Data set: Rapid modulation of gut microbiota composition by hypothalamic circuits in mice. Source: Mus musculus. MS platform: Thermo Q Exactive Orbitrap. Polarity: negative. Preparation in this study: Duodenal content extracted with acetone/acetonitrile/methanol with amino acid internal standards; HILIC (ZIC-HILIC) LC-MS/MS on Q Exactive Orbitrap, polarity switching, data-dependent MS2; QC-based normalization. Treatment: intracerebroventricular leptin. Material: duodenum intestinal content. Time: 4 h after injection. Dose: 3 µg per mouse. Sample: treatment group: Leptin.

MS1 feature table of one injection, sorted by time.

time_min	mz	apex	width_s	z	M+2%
0.24	90.9805	6.4e4	17	-	-
0.24	92.9756	3.8e4	43	-	-
0.40	183.0053	1.1e5	36	-	-
0.40	91.0282	1.0e5	29	-	-
0.40	61.9900	4.4e4	23	-	-
0.40	193.0366	2.8e4	20	-	-
0.46	182.9983	2.6e5	43	-	-
0.46	183.0006	9.8e4	40	-	-
0.46	229.0131	4.7e4	30	-	-
0.51	96.9231	5.7e4	36	-	-
0.57	183.0571	5.1e4	30	-	-
0.57	90.9954	3.9e4	36	-	-
0.57	229.0887	2.7e4	30	-	-
0.62	91.0018	4.5e5	33	-	-
0.67	112.9911	5.3e4	40	-	-
0.67	158.9921	2.5e4	13	-	-
0.67	229.9376	2.3e4	23	-	-
0.73	132.9931	7.1e5	26	-	-
0.73	68.9936	4.1e4	48	-	-
0.73	127.9406	2.8e4	30	-	-
0.73	91.0166	2.8e4	33	-	-
0.84	293.1785	5.5e5	17	-	-
0.84	467.2993	5.3e5	10	-	-
0.84	565.2848	3.8e5	14	-	-
0.84	309.1738	3.7e5	17	-	-
0.84	337.2051	8.7e4	17	-	-
0.90	279.2331	8.0e5	10	1	-
0.90	423.2062	6.6e5	10	-	-
0.90	361.2027	3.3e5	17	-	-
0.90	333.1711	2.2e5	24	-	-
0.90	347.1869	1.6e5	13	-	-
0.90	421.1905	1.2e5	10	-	-
0.95	423.2756	8.4e5	17	-	-
0.95	393.1931	7.4e5	14	-	-
0.95	375.1851	6.4e5	14	-	-
0.95	407.2113	5.8e5	17	-	-
0.95	82.9724	5.4e5	47	-	-
0.95	377.1984	4.7e5	17	1	-
0.95	363.1820	3.6e5	14	-	-
0.95	375.2758	3.3e5	17	-	-
0.95	391.1786	3.2e5	20	-	-
0.95	379.1770	2.9e5	14	-	-
0.95	379.2136	1.8e5	10	-	-
0.95	365.1979	1.8e5	17	-	-
0.95	349.1661	1.3e5	17	-	-
0.95	351.1826	1.0e5	17	-	-
0.95	435.2067	7.3e4	14	-	-
0.95	403.1814	5.6e4	24	-	-
1.01	349.2415	6.4e5	14	-	-
1.01	91.0074	6.0e5	37	1	-
1.01	117.0571	4.1e5	20	-	-
1.01	79.9567	1.5e5	17	-	-
1.01	409.1893	1.4e5	17	-	-
1.01	79.9552	7.7e4	20	-	-
1.01	192.0675	6.4e4	20	-	-
1.01	145.0631	6.2e4	43	-	-
1.07	277.1227	7.1e5	14	-	-
1.07	278.1068	3.9e5	14	-	-
1.07	510.2527	3.5e5	14	-	-
1.07	96.0100	2.9e5	14	-	-
1.07	91.0118	6.6e4	20	-	-
1.07	223.0653	4.7e4	20	-	-
1.13	128.9343	7.3e5	30	-	-
1.13	331.1224	6.2e5	10	-	-
1.13	313.0995	3.9e5	17	-	-
1.13	235.0271	3.3e5	14	-	-
1.13	315.0966	1.3e5	20	-	-
1.13	61.9863	1.1e5	20	-	-
1.13	126.0210	6.6e4	17	-	-
1.13	416.2655	6.1e4	20	-	-
1.13	163.0264	5.0e4	14	-	-
1.18	340.1187	5.6e5	20	1	-
1.18	315.1274	5.3e5	10	-	-
1.18	148.0450	4.5e5	10	-	-
1.18	138.0209	4.5e5	13	-	-
1.18	185.0829	2.8e5	20	-	-
1.18	395.2082	2.1e5	24	-	-
1.18	254.0802	2.1e5	16	-	-
1.18	134.8960	2.0e5	23	-	-
1.18	187.1349	1.3e5	24	-	-
1.18	381.1923	1.2e5	23	-	-
1.18	470.2768	1.1e5	14	-	-
1.18	109.0420	8.0e4	20	-	-
1.18	137.0006	7.7e4	14	-	-
1.18	156.0063	7.5e4	14	-	-
1.18	129.0319	7.0e4	16	-	-
1.18	69.0095	6.2e4	20	-	-
1.18	136.8929	5.8e4	20	-	-
1.18	82.9466	5.6e4	20	-	-
1.18	434.2036	5.0e4	14	-	-
1.18	72.9933	3.7e4	14	-	-
1.24	271.2277	9.1e5	13	-	-
1.24	281.0990	7.5e5	16	-	-
1.24	141.9249	6.4e5	13	-	-
1.24	441.2416	5.6e5	13	-	-
1.24	253.1811	4.8e5	24	-	-
1.24	222.0123	4.5e5	14	-	-
1.24	121.0057	3.5e5	13	-	-
1.24	171.0675	3.1e5	13	-	-
1.24	267.1601	1.9e5	13	-	-
1.24	229.1450	1.9e5	20	-	-
1.24	118.0173	1.6e5	16	-	-
1.24	233.1551	1.3e5	14	-	-
1.24	148.9917	1.1e5	14	-	-
1.24	197.0100	7.6e4	16	-	-
1.24	169.0881	6.6e4	20	-	-
1.24	219.1072	6.2e4	16	-	-
1.24	140.0115	5.5e4	43	-	-
1.24	151.9999	5.2e4	20	-	-
1.24	164.0478	3.6e4	20	-	-
1.29	166.9947	8.7e5	23	-	-
1.29	201.1139	5.7e5	13	-	-
1.29	113.9900	4.2e5	20	-	-
1.29	227.1294	3.9e5	16	-	-
1.29	218.9657	3.3e5	30	-	-
1.29	225.1137	2.5e5	10	-	-
1.29	79.9569	2.1e5	53	-	-
1.29	436.2553	1.9e5	20	-	-
1.29	185.1191	1.5e5	16	-	-
1.29	110.9770	8.5e4	13	-	-
1.29	220.9632	8.5e4	20	-	-
1.29	164.0727	4.6e4	20	-	-
1.35	239.1291	8.2e5	13	-	-
1.35	373.2597	7.5e5	10	-	-
1.35	143.0361	7.0e5	20	-	-
1.35	377.1578	6.2e5	16	-	-
1.35	287.1862	4.6e5	10	-	-
1.35	134.0008	3.5e5	20	-	-
1.35	113.0257	3.1e5	23	-	-
1.35	138.9719	2.8e5	20	-	-
1.35	387.2389	2.8e5	13	-	-
1.35	71.0139	2.7e5	16	-	-
1.35	371.2443	2.4e5	13	-	-
1.35	211.0983	2.0e5	13	-	-
1.35	137.0255	2.0e5	13	-	-
1.35	91.9906	1.9e5	57	-	-
1.35	159.0674	1.8e5	39	-	-
1.35	348.1667	1.2e5	13	-	-
1.35	269.1393	9.1e4	16	-	-
1.35	281.1395	6.2e4	13	-	-
1.35	182.9225	5.1e4	13	-	-
1.40	287.0359	9.4e5	16	-	-
1.40	283.1550	8.2e5	10	-	-
1.40	161.0830	8.1e5	10	-	-
1.40	389.2547	7.2e5	10	-	-
1.40	133.0155	6.7e5	13	-	-
1.40	144.9246	5.6e5	13	-	-
1.40	214.1092	4.8e5	20	-	-
1.40	297.1131	3.6e5	13	-	-
1.40	182.9808	3.3e5	91	-	-
1.40	94.0054	2.1e5	10	-	-
1.40	100.9346	1.9e5	20	-	-
1.40	173.0829	1.7e5	20	-	-
1.40	135.0213	1.3e5	10	-	-
1.40	299.1500	9.7e4	26	-	-
1.46	195.0340	7.7e5	10	-	-
1.46	255.1603	4.5e5	10	-	-
1.46	467.2995	4.3e5	26	-	-
1.46	156.0676	3.3e5	13	-	-
1.46	293.1790	2.3e5	16	-	-
1.51	230.9977	8.1e5	13	-	-
1.51	409.1903	7.1e5	10	-	-
1.51	374.2009	5.7e5	13	-	-
1.51	176.0396	5.7e5	13	-	-
1.51	178.0519	4.5e5	10	-	-
1.51	243.1239	3.6e5	16	-	-
1.51	217.1085	2.7e5	16	-	-
1.51	391.1796	2.7e5	10	-	-
1.51	443.2571	2.2e5	16	-	-
1.51	301.1655	2.1e5	10	-	-
1.51	187.0620	1.8e5	10	-	-
1.51	165.0238	1.5e5	23	-	-
1.51	116.9084	1.0e5	36	-	-
1.51	223.0652	8.1e4	29	-	-
1.56	416.2115	8.6e5	16	-	-
1.56	393.1953	7.5e5	16	-	-
1.56	375.1851	7.4e5	10	-	-
1.56	368.1542	5.1e5	23	-	-
1.56	343.0861	3.9e5	23	-	-
1.56	344.1543	3.0e5	10	-	-
1.56	279.0908	2.5e5	20	-	-
1.56	399.2037	2.3e5	23	-	-
1.56	126.9534	2.2e5	26	-	-
1.56	90.0313	2.1e5	13	-	-
1.56	583.2953	1.6e5	13	-	-
1.56	183.0051	9.3e4	29	-	-
1.62	203.0504	8.0e5	13	-	-
1.62	187.0428	4.3e5	13	-	-
1.62	188.9506	3.4e5	29	-	-
1.62	381.1023	2.0e5	20	-	-
1.62	383.2079	1.1e5	33	-	-
1.62	402.1964	1.0e5	16	-	-
1.62	169.0629	8.6e4	13	-	-
1.62	110.0009	6.9e4	62	-	-
1.62	186.0466	6.7e4	20	-	-
1.67	401.2189	9.6e5	20	1	-
1.67	260.0232	9.2e5	13	-	-
1.67	160.0627	9.1e5	10	-	-
1.67	363.0181	6.2e5	10	-	-
1.67	353.0338	4.6e5	16	-	-
1.67	469.2808	3.1e5	16	-	-
1.67	471.2424	3.0e5	13	-	-
1.67	391.2707	9.5e4	16	-	-
1.67	122.0261	6.5e4	39	-	-
1.73	388.1801	7.2e5	13	-	-
1.73	261.0072	6.8e5	10	-	-
1.73	139.0083	2.7e5	10	-	-
1.73	311.0230	2.2e5	13	-	-
1.73	273.0369	2.1e5	16	-	-
1.73	304.1228	1.8e5	23	-	-
1.73	358.1698	1.5e5	20	-	-
1.73	425.2180	1.1e5	23	-	-
1.73	261.1342	9.4e4	20	-	-
1.73	411.2030	6.9e4	42	-	-
1.73	289.1655	6.6e4	13	-	-
1.78	68.9958	8.7e5	20	-	-
1.78	133.0519	6.4e5	20	-	-
1.78	188.0937	5.4e5	13	-	-
1.78	379.2130	5.1e5	23	-	-
1.78	377.1975	3.8e5	13	-	-
1.78	174.0782	2.8e5	16	-	-
1.78	415.1996	2.2e5	10	-	-
1.78	397.2237	1.5e5	29	-	-
1.78	279.0002	1.2e5	13	-	-
1.78	511.2726	9.8e4	29	-	-
1.84	159.0310	8.6e5	13	-	-
1.84	71.0139	6.6e5	13	-	-
1.84	492.2782	2.8e5	10	-	-
1.84	216.0882	2.4e5	16	-	-
1.84	344.1541	1.8e5	20	-	-
1.84	189.0779	1.3e5	33	-	-
1.84	243.9680	6.6e4	42	-	-
1.89	267.0274	7.7e5	13	-	-
1.89	413.1819	7.5e5	13	-	-
1.89	293.0157	7.3e5	10	-	-
1.89	629.3346	6.0e5	13	1	-
1.89	374.1644	4.0e5	16	-	-
1.89	480.2789	4.0e5	13	-	-
1.89	362.1644	3.8e5	23	-	-
1.89	418.2271	3.3e5	26	-	-
1.89	360.1851	2.5e5	10	-	-
1.89	527.2677	2.3e5	16	-	-
1.89	228.0882	1.9e5	13	-	-
1.89	545.2778	1.9e5	16	-	-
1.89	639.4123	1.7e5	13	-	-
1.89	543.2622	1.6e5	13	-	-
1.89	212.9904	1.4e5	13	-	-
1.95	222.0121	8.6e5	16	-	-
1.95	360.1487	6.7e5	20	1	-
1.95	350.1069	5.8e5	13	-	-
1.95	317.0337	5.7e5	13	-	-
1.95	193.0184	2.3e5	29	-	-
1.95	425.1825	1.7e5	13	-	-
1.95	309.1016	1.5e5	20	-	-
1.95	392.1573	1.3e5	19	-	-
1.95	183.0052	1.3e5	33	-	-
1.95	404.2115	9.9e4	19	-	-
1.95	432.2068	9.3e4	55	-	-
1.95	541.2467	8.6e4	26	-	-
2.00	401.2184	7.0e5	23	-	-
2.00	227.1043	5.4e5	10	-	-
2.00	180.8799	4.8e5	13	-	-
2.00	367.0871	3.9e5	19	-	-
2.00	148.9917	2.3e5	13	-	-
2.00	595.2758	2.1e5	19	-	-
2.00	165.0428	2.1e5	23	-	-
2.00	476.2479	1.4e5	16	-	-
2.00	427.2562	1.3e5	23	-	-
2.05	124.9893	9.4e5	10	-	-
2.05	151.0445	6.5e5	20	-	-
2.05	145.0040	4.1e5	10	-	-
2.05	390.1591	3.3e5	16	-	-
2.05	247.0758	2.7e5	16	-	-
2.05	172.0275	1.0e5	75	-	-
2.05	414.1965	8.4e4	46	-	-
2.05	386.1640	7.5e4	23	-	-
2.11	74.0249	5.5e5	10	-	-
2.11	91.0014	5.3e5	29	-	-
2.11	188.0937	4.0e5	13	-	-
2.11	593.2451	3.5e5	13	-	-
2.11	352.1260	3.3e5	10	-	-
2.11	478.3170	3.3e5	23	-	-
2.11	157.0152	3.0e5	13	-	-
2.11	60.2542	2.6e5	13	-	-
2.11	101.0255	2.5e5	13	-	-
2.11	383.1712	2.4e5	16	-	-
2.11	525.2520	2.2e5	13	-	-
2.11	366.9399	1.8e5	13	-	-
2.11	300.9522	1.8e5	13	-	-
2.11	423.2750	1.4e5	36	-	-
2.11	258.0252	1.4e5	13	-	-
2.11	368.9370	1.4e5	13	-	-
2.11	259.0044	1.0e5	16	-	-
2.11	302.9495	1.0e5	10	-	-
2.11	442.2291	9.1e4	16	-	-
2.11	327.2332	4.6e4	23	-	-
2.16	631.3504	6.8e5	29	1	-
2.16	142.0521	4.0e5	16	-	-
2.16	464.3017	1.6e5	13	-	-
2.16	112.9913	6.6e4	65	-	-
2.22	865.5057	6.7e5	13	1	-
2.22	224.0569	2.2e5	20	-	-
2.22	181.0188	2.0e5	20	-	-
2.22	251.0596	2.0e5	65	-	-
2.22	286.1295	1.9e5	13	-	-
2.22	73.9708	1.1e5	114	-	-
2.22	248.0235	1.0e5	29	-	-
2.27	181.0517	8.3e5	13	-	-
2.27	349.0026	6.2e5	13	1	-
2.27	491.2284	5.5e5	13	-	-
2.27	442.1909	3.6e5	16	-	-
2.27	529.2832	2.6e5	20	1	-
2.27	515.3046	2.6e5	23	-	-
2.27	318.1020	2.3e5	13	-	-
2.27	645.3299	2.0e5	13	-	-
2.27	207.0702	1.9e5	13	-	-
2.27	239.0597	1.2e5	13	-	-
2.27	419.2297	1.2e5	42	-	-
2.27	531.2989	1.1e5	23	-	-
2.27	165.0315	6.4e4	140	-	-
2.33	253.0177	6.3e5	13	-	-
2.33	390.1959	6.3e5	23	1	-
2.33	229.0543	5.9e5	13	-	-
2.33	202.0729	4.2e5	16	-	-
2.33	275.0707	4.1e5	10	-	-
2.33	229.1197	3.9e5	10	-	-
2.33	356.1541	3.5e5	20	-	-
2.33	427.2340	2.7e5	20	-	-
2.33	454.2670	1.8e5	16	-	-
2.33	209.0132	1.2e5	13	-	-
2.33	215.1041	1.2e5	13	-	-
2.33	443.2290	7.7e4	13	-	-
2.33	191.9949	5.1e4	42	-	-
2.38	417.2139	5.8e5	10	-	-
2.38	276.0726	5.1e5	10	-	-
2.38	503.2134	4.5e5	13	-	-
2.38	169.0154	4.3e5	10	-	-
2.38	329.1178	4.2e5	13	-	-
2.38	289.0201	3.8e5	13	-	-
2.38	146.0471	3.8e5	13	-	-
2.38	374.1284	2.9e5	16	-	-
2.38	497.2393	2.6e5	16	-	-
2.38	450.1982	2.4e5	20	-	-
2.38	245.1143	2.3e5	13	-	-
2.38	150.9815	2.1e5	16	-	-
2.38	439.0703	1.7e5	16	-	-
2.38	178.0004	1.5e5	13	-	-
2.38	244.9441	1.5e5	13	-	-
2.38	223.0577	1.4e5	16	-	-
2.38	80.9653	1.3e5	20	-	-
2.38	177.0414	1.1e5	33	-	-
2.38	177.0237	1.1e5	29	-	-
2.38	152.9786	6.1e4	20	-	-
2.43	271.0471	7.7e5	13	-	-
2.43	495.2237	5.1e5	13	-	-
2.43	91.0015	4.8e5	39	-	-
2.43	540.3358	4.1e5	16	1	-
2.43	538.3197	3.7e5	23	1	-
2.43	182.9979	3.0e5	98	-	-
2.43	196.9892	2.8e5	13	-	-
2.43	793.5045	2.6e5	13	-	-
2.43	134.8663	2.5e5	56	-	-
2.43	376.1802	2.4e5	26	-	-
2.43	373.1507	1.7e5	20	-	-
2.43	242.9469	1.4e5	13	-	-
2.43	183.0052	1.2e5	13	-	-
2.43	494.2250	7.8e4	23	-	-
2.43	493.2454	7.0e4	39	-	-
2.43	138.0321	6.4e4	62	-	-
2.43	196.9601	6.3e4	16	-	-
2.43	162.0321	4.3e4	33	-	-
2.49	197.9763	7.8e5	13	-	-
2.49	178.9667	5.0e5	13	-	-
2.49	79.9567	3.1e5	20	-	-
2.49	89.0223	2.0e5	42	-	-
2.54	343.1626	8.9e5	13	-	-
2.54	406.1582	5.2e5	13	-	-
2.54	379.1390	2.8e5	13	-	-
2.54	274.1294	2.2e5	13	-	-
2.54	265.0406	1.8e5	10	-	-
2.54	445.2082	1.5e5	13	-	-
2.54	579.3909	1.4e5	16	-	-
2.54	607.3484	1.0e5	16	-	-
2.54	138.0210	1.0e5	39	-	-
2.54	271.0044	9.0e4	13	-	-
2.54	182.9228	5.9e4	91	-	-
2.54	153.0317	5.7e4	98	-	-
2.54	439.1978	4.6e4	23	-	-
2.60	145.0518	9.3e5	13	-	-
2.60	68.9958	8.8e5	49	-	-
2.60	82.9724	7.5e5	16	-	-
2.60	769.5052	7.4e5	13	1	-
2.60	179.0030	7.0e5	29	-	-
2.60	165.0237	6.9e5	13	-	-
2.60	133.0155	6.7e5	13	-	-
2.60	427.1975	6.5e5	16	1	-
2.60	262.0025	5.4e5	16	-	-
2.60	145.0631	5.0e5	10	-	-
2.60	771.5197	4.7e5	13	1	25
2.60	142.0521	4.5e5	16	-	-
